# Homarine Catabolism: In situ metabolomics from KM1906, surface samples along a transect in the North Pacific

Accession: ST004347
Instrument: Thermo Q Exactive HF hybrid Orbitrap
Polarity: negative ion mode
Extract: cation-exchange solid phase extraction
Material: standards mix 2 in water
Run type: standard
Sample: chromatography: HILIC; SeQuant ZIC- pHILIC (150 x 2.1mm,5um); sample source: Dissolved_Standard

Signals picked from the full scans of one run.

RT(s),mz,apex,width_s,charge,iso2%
1073,174.937,1.2e5,11,-,-
1073,227.003,1.1e5,44,-,-
1073,98.955,7.2e4,10,-,-
1073,199.007,6.2e4,10,-,-
1074,358.838,1.7e5,14,-,-
1074,410.787,1.1e5,10,-,-
1075,420.843,2.3e5,11,-,-
1075,403.793,1.3e5,12,-,-
1075,435.778,7.6e4,12,-,-
1075,290.843,6.6e4,15,-,-
1076,544.737,3.4e5,12,-,-
1076,268.856,1.5e5,12,-,-
1076,419.847,9.5e4,11,-,-
1076,252.915,8.8e4,11,-,-
1076,249.876,8.7e4,6,-,-
1076,88.987,7.7e4,22,-,-
1076,61.037,6.3e4,11,-,-
1076,112.998,5.2e4,9,-,-
1077,566.718,2.1e5,14,-,-
1077,279.847,1.9e5,14,-,-
1077,456.821,1.1e5,10,-,-
1077,338.851,6.0e4,8,-,-
1078,137.940,2.3e5,17,-,-
1078,400.826,1.8e5,12,-,-
1078,212.132,1.3e5,31,-,-
1078,270.926,1.1e5,15,-,-
1078,95.975,1.0e5,24,-,-
1078,120.056,7.6e4,10,-,-
1078,115.003,6.0e4,7,-,-
1078,380.832,5.9e4,7,-,-
1078,91.980,4.5e4,9,-,-
1079,149.008,6.7e4,9,-,-
1079,310.854,6.1e4,5,-,-
1080,191.019,3.5e5,18,-,-
1080,322.848,2.4e5,21,-,-
1080,129.091,1.4e5,41,-,-
1080,105.045,8.9e4,5,-,-
1080,174.946,7.4e4,8,-,-
1080,95.024,7.0e4,5,-,-
1080,192.911,6.2e4,6,-,-
